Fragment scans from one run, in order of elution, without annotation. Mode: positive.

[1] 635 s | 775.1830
> 10 %: 775.182
≤ 10 %: 89.060 99.079 117.089 331.213 344.207 375.227 391.215 396.234 397.248 460.810 467.300 482.318 483.302 635.401 651.415 696.802 697.142 711.458 715.469 726.486 726.825

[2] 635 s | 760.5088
> 10 %: 760.508
≤ 10 %: 157.122 172.108 175.132 381.228 417.256 453.289 489.311 496.334 525.348 547.350 563.371 607.389 648.781 679.459 697.466 711.480 711.805 712.147 712.815 723.474 725.459

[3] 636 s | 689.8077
> 10 %: 117.090 175.131 186.122 361.221 380.247 389.250 395.248 409.263 419.260 424.270 424.768 438.285 447.290 453.288 467.305 477.302 482.309 535.340 540.353 563.368 569.370 648.440

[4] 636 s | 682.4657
> 10 %: 682.461
≤ 10 %: 108.083 137.108 175.132 233.171 351.224 371.237 373.232 375.228 402.765 409.765 433.283 447.289 460.296 496.328 505.336 518.837 549.358 563.374 576.386 678.942 679.453

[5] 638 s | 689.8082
> 10 %: 117.091 157.120 313.197 331.212 337.205 389.251 395.251 409.265 409.764 419.260 431.281 438.286 447.292 453.293 467.306 482.311 496.328 505.334 511.333 511.832 540.851 648.437

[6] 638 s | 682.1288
> 10 %: 682.128
≤ 10 %: 117.092 313.199 375.236 380.247 402.262 431.277 433.281 438.286 447.291 460.293 489.824 496.325 505.333 518.345 518.846 549.359 563.374 607.401 621.420 666.444 679.458

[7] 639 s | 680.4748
> 10 %: 117.092 375.234 380.243 389.250 402.261 409.266 431.278 433.277 438.288 447.287 460.299 467.816 489.323 491.317 505.333 518.343 547.363 563.376 607.397 612.412 621.421 665.448

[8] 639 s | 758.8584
> 10 %: 117.091 157.121 233.172 235.163 380.239 403.245 409.263 433.269 438.281 447.291 460.299 490.310 497.319 519.336 577.371 621.417 679.463 711.477 725.466 737.494 755.489 755.830

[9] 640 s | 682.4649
> 10 %: 682.465
≤ 10 %: 175.135 375.234 380.246 389.255 402.260 409.269 431.279 433.279 438.288 447.293 460.303 467.308 491.322 505.336 518.345 549.360 563.378 607.402 621.418 665.445 679.464

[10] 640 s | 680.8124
> 10 %: 117.089 157.124 175.132 380.248 389.252 402.257 409.267 429.283 431.281 438.288 447.291 460.302 460.799 467.308 489.322 491.320 505.335 547.363 549.365 563.378 621.423 665.442

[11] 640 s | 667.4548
> 10 %: 667.453
≤ 10 %: 117.090 175.133 331.208 371.239 380.245 389.254 409.267 409.769 429.282 438.287 438.788 447.295 496.328 496.833 497.330 505.333 525.346 525.850 621.415 622.424 648.769

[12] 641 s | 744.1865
> 10 %: 99.080 117.089 375.235 380.245 409.266 410.255 438.285 447.292 468.295 475.304 505.333 525.334 525.846 555.354 679.453 696.814 697.139 697.475 740.156 740.491 740.828 741.168

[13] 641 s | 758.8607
> 10 %: 151.088 175.132 186.124 319.172 345.705 389.252 409.268 432.272 438.286 461.291 505.331 526.333 548.348 621.423 679.461 682.468 682.800 716.482 737.499 755.173 755.514 756.178

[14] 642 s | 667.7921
> 10 %: 667.792
≤ 10 %: 108.087 117.091 175.134 233.177 313.202 331.210 380.244 389.254 409.267 438.287 438.787 447.297 467.312 467.816 496.330 496.829 505.338 525.353 554.376 563.380 621.419

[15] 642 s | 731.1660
> 10 %: 731.166
≤ 10 %: 117.090 289.165 395.250 417.270 429.291 431.783 438.785 446.286 447.296 467.312 496.327 504.830 505.331 563.382 591.395 621.420 679.463 682.131 682.470 682.799 683.132

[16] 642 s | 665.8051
> 10 %: 117.092 175.133 313.200 351.226 380.249 380.747 389.255 390.258 409.268 409.770 438.292 438.789 447.295 467.313 467.815 496.335 505.336 525.357 563.381 621.418 622.423 663.117

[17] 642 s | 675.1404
> 10 %: 117.092 186.124 197.118 215.148 313.200 375.239 389.253 402.261 409.268 409.774 431.277 433.279 438.292 447.292 460.301 460.801 489.325 496.332 503.317 525.350 547.369 563.378

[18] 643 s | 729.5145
> 10 %: 99.080 115.078 117.092 331.212 373.235 388.247 388.742 409.768 417.267 429.289 431.283 446.286 447.295 475.311 475.807 505.340 563.380 679.463 682.133 682.467 682.805 683.140

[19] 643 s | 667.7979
> 10 %: 667.797
≤ 10 %: 117.093 186.128 313.202 351.228 380.249 380.754 389.255 409.272 409.773 438.293 447.298 448.299 467.314 467.815 496.335 496.842 505.340 506.342 525.355 563.383 621.425

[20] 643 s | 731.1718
> 10 %: 731.172
≤ 10 %: 117.093 347.207 380.254 388.249 389.257 405.254 409.267 417.271 446.285 447.298 475.311 533.352 562.378 579.378 621.423 679.470 680.473 682.137 682.469 682.803 683.135

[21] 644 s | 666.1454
> 10 %: 115.076 117.093 157.104 313.202 351.230 380.250 380.747 389.257 409.270 409.774 438.294 438.794 447.297 467.312 467.816 487.331 496.336 505.340 525.357 563.383 621.427 622.427

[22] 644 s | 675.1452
> 10 %: 117.091 313.199 317.196 380.252 389.256 393.262 402.261 409.270 431.285 433.281 438.294 447.299 460.305 467.314 489.325 491.322 496.838 505.340 518.349 547.363 607.407 673.115

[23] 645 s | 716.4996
> 10 %: 716.499
≤ 10 %: 117.092 205.152 331.212 361.222 389.255 395.255 419.261 424.279 447.300 453.299 467.314 477.308 482.326 505.343 540.366 563.383 667.469 667.806 668.130 668.466 679.475

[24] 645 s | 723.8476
> 10 %: 89.062 175.138 186.127 191.130 388.249 389.253 405.249 409.273 417.271 446.792 447.301 463.297 475.312 496.332 521.343 533.358 579.390 667.463 667.797 668.131 682.150 682.469

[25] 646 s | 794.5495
> 10 %: 133.088 731.178 745.510 794.551
≤ 10 %: 87.047 177.113 419.283 425.267 439.791 447.289 482.321 565.365 584.394 584.896 620.423 623.400 668.149 716.164 716.498 716.832 745.847 746.179

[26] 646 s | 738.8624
> 10 %: 175.138 233.179 333.189 366.243 409.269 410.266 467.316 468.800 496.333 505.340 584.902 667.801 668.140 679.473 682.139 682.475 682.805 716.161 716.502 716.831 736.489 736.832

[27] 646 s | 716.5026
> 10 %: 716.502
≤ 10 %: 117.094 351.231 366.241 380.254 409.276 419.271 438.798 447.305 453.301 453.801 467.319 482.319 505.343 554.386 569.891 593.400 621.432 651.447 667.470 667.797 668.139

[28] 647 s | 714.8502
> 10 %: 117.093 215.152 361.227 367.243 389.258 395.256 409.270 419.271 424.282 438.299 447.302 505.345 540.367 593.395 667.466 667.803 668.134 668.477 679.471 680.476 709.487 712.162

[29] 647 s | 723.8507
> 10 %: 108.089 117.091 157.106 175.134 359.224 409.276 429.283 438.298 447.302 467.319 467.815 475.318 477.313 487.839 504.339 533.356 563.385 579.378 667.467 667.802 668.138 668.468

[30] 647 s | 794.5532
> 10 %: 447.299 667.472 667.803 746.185 794.551
≤ 10 %: 115.075 133.088 317.194 338.206 389.252 425.267 429.284 439.287 460.313 548.861 577.386 716.506 730.832 735.947 745.846 746.535 784.583

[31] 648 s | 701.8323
> 10 %: 115.080 117.095 701.829
≤ 10 %: 108.088 215.156 233.179 255.159 291.221 342.228 389.268 409.272 447.300 467.319 518.354 518.860 607.427 619.418 621.436 622.429 679.480 682.156 682.490

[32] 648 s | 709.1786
> 10 %: 117.094 175.138 233.182 361.226 366.240 380.253 395.263 409.272 419.270 431.295 438.294 447.305 467.318 467.822 482.325 496.338 511.346 525.863 563.396 667.473 667.803 668.134

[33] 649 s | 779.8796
> 10 %: 779.879
≤ 10 %: 89.060 99.084 157.122 409.777 432.281 446.289 453.805 461.299 468.304 475.322 591.418 651.447 667.808 668.145 702.164 716.177 730.840 731.180 731.513 732.187 777.563

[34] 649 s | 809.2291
> 10 %: 253.174 293.167 390.748 418.263 523.312 529.316 537.351 592.398 621.422 622.432 650.997 667.811 716.500 716.845 731.186 731.518 745.564 765.203 765.535 796.540 809.234
≤ 10 %: 209.132

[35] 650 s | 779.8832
> 10 %: 716.170 779.885
≤ 10 %: 108.088 117.092 343.221 403.764 409.281 431.291 432.783 439.293 482.331 497.341 519.340 555.375 563.396 577.390 667.465 667.807 668.142 716.494 730.843 731.521

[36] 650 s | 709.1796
> 10 %: 117.097 175.137 233.180 255.159 366.241 371.255 380.261 395.265 419.273 424.280 447.306 453.302 453.811 467.320 482.327 482.822 496.346 525.361 540.370 667.473 667.808 668.144

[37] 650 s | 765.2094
> 10 %: 716.508 716.842 765.206
≤ 10 %: 89.062 117.095 366.741 424.289 438.798 453.799 476.310 497.323 511.350 549.374 562.394 563.395 665.458 667.470 667.811 716.170 717.166 717.506 737.531

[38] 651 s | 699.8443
> 10 %: 117.093 175.139 233.182 317.205 373.250 380.260 402.273 409.283 433.284 438.301 447.310 489.334 491.333 496.344 505.353 525.868 547.373 547.884 607.418 665.458 679.481 696.985

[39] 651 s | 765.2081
> 10 %: 716.843 717.178 765.209
≤ 10 %: 117.098 233.182 354.990 357.236 381.249 410.267 419.270 431.299 439.287 468.317 482.826 505.348 533.348 540.373 716.170 716.513 717.512 717.857 761.206

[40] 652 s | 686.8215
> 10 %: 667.473 686.822
≤ 10 %: 99.082 117.092 313.212 351.231 351.740 379.244 389.259 438.300 438.803 447.306 467.325 467.822 496.343 505.355 563.397 621.436 667.806 668.144 679.482 683.155

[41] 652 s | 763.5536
> 10 %: 117.095 208.140 438.298 445.286 453.306 453.801 460.318 468.314 489.341 497.840 505.355 526.360 554.891 555.376 563.392 569.392 716.175 716.508 716.843 717.173 760.182 760.551

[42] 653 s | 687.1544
> 10 %: 687.156
≤ 10 %: 117.094 351.236 371.254 379.256 380.256 389.266 409.279 438.301 447.302 467.321 496.340 505.348 525.363 554.386 563.389 583.405 621.437 667.471 667.809 668.137 679.480

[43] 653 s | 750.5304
> 10 %: 701.827 702.166 750.530
≤ 10 %: 99.082 157.106 361.228 388.250 388.752 424.288 460.313 518.358 545.377 592.402 620.418 621.440 668.126 679.485 701.498 702.503 731.182 731.527 737.524

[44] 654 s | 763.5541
> 10 %: 117.096 133.090 175.136 255.161 371.249 380.252 409.280 439.294 447.304 468.314 468.810 475.321 504.340 505.344 621.439 716.169 716.510 716.842 717.177 759.535 759.872 760.198

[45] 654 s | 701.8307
> 10 %: 701.831
≤ 10 %: 371.251 373.254 375.251 380.254 389.260 402.269 409.276 431.293 431.795 433.288 447.301 460.314 467.321 489.333 491.335 496.343 505.349 525.362 563.387 607.421 665.463

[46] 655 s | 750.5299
> 10 %: 750.530
≤ 10 %: 186.138 233.179 380.263 388.257 389.263 409.769 417.274 438.303 446.293 447.301 475.319 504.348 511.352 533.363 563.403 621.427 686.820 701.490 701.829 702.161 702.825

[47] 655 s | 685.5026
> 10 %: 117.096 157.106 175.138 233.180 313.206 351.235 371.246 380.258 389.262 409.277 409.778 438.298 447.307 448.310 467.322 496.345 505.351 525.361 563.391 621.438 679.479 680.478

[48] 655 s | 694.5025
> 10 %: 99.082 157.126 175.138 233.184 313.206 351.231 371.253 373.245 373.751 375.244 380.259 402.267 409.276 422.279 431.290 433.289 438.307 447.305 460.312 467.326 467.816 491.334

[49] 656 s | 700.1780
> 10 %: 117.093 373.244 389.261 402.271 409.279 431.291 433.290 438.298 447.304 460.311 467.321 467.821 489.337 489.835 491.329 496.342 505.349 518.353 547.375 563.386 607.416 679.477

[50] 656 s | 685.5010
> 10 %: 117.093 175.137 313.209 322.216 351.234 371.251 380.255 389.261 409.277 409.778 437.290 438.300 438.800 447.305 467.321 467.821 496.342 505.348 525.359 621.435 679.478 680.489

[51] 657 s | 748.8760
> 10 %: 117.093 249.175 331.218 366.243 388.255 389.256 409.279 409.785 417.275 467.318 496.345 504.341 505.349 521.343 533.358 563.395 621.440 701.497 701.828 702.161 702.502 737.527

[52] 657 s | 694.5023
> 10 %: 117.093 373.246 380.257 389.260 402.272 402.771 409.276 431.289 433.288 438.300 438.802 447.307 460.313 467.320 489.337 491.332 495.328 525.363 563.394 640.442 679.475 691.471

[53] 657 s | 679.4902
> 10 %: 115.082 117.092 175.139 233.182 380.256 380.757 389.259 409.277 409.776 438.298 438.799 447.304 467.321 467.821 496.340 496.845 505.347 525.368 525.868 553.377 554.393 554.878

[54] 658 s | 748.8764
> 10 %: 197.119 329.200 380.254 388.246 389.261 417.774 419.280 438.299 438.803 446.296 447.304 463.300 475.314 504.343 504.837 505.345 525.362 533.357 701.492 701.825 702.159 702.496

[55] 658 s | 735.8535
> 10 %: 686.816 687.148 687.485 687.809 735.852
≤ 10 %: 87.049 117.096 337.724 361.231 409.277 419.271 424.280 447.301 482.321 511.340 540.363 569.391 621.422 687.828 688.161 709.490 716.513

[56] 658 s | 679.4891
> 10 %: 117.095 175.137 371.249 380.256 389.260 409.275 438.299 438.798 447.305 458.320 467.322 467.822 468.316 496.345 496.844 505.347 525.361 563.389 583.404 603.425 621.435 679.479

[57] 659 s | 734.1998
> 10 %: 99.083 117.096 205.148 313.202 357.230 366.243 380.251 409.278 419.273 453.308 482.326 496.348 505.345 540.360 622.432 679.471 686.818 687.151 687.489 687.821 688.155 731.868

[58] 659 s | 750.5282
> 10 %: 750.527
≤ 10 %: 99.082 157.127 388.254 405.255 409.780 446.293 447.304 467.322 475.316 475.818 505.342 525.361 563.386 621.435 686.816 687.149 687.823 701.493 701.831 702.158 737.528

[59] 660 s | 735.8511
> 10 %: 687.152 687.482 735.853
≤ 10 %: 361.227 371.249 395.263 409.277 424.280 447.303 453.808 467.816 477.314 482.322 496.341 496.840 525.363 621.431 651.449 679.477 686.816 687.823 688.151

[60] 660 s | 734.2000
> 10 %: 99.082 117.093 273.195 380.258 395.262 409.276 419.272 424.283 431.288 438.296 447.308 467.319 482.323 511.344 563.389 679.481 686.818 687.150 687.487 687.824 688.156 709.482

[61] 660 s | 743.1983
> 10 %: 99.083 233.180 395.262 424.282 431.293 475.313 489.328 495.333 511.348 525.861 562.381 591.906 686.815 687.152 687.486 687.828 688.173 701.493 720.834 721.519 740.139 741.176

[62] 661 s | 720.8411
> 10 %: 409.270 460.316 701.497 720.842
≤ 10 %: 91.986 133.939 186.129 255.161 354.992 380.260 431.291 438.294 445.288 518.860 549.378 563.384 640.943 687.148 702.157 702.486 706.269 718.730

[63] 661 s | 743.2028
> 10 %: 175.137 321.700 351.237 380.248 438.300 453.298 533.362 562.380 563.387 596.406 619.435 686.817 687.149 687.485 687.818 688.145 688.184 701.492 701.833 702.159 721.517 741.188

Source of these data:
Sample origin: Mus musculus
Acquired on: maXis
Study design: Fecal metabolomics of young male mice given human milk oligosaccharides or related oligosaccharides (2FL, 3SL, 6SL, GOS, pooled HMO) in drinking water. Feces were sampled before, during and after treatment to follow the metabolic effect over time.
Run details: treatment: drinking water only (control); time: day after treatment: d15; material: feces; method: C18 reverse phase, positive ESI LC-MS/MS; treatment stage: Post-treatment
Keywords: Metabolomics
Accession: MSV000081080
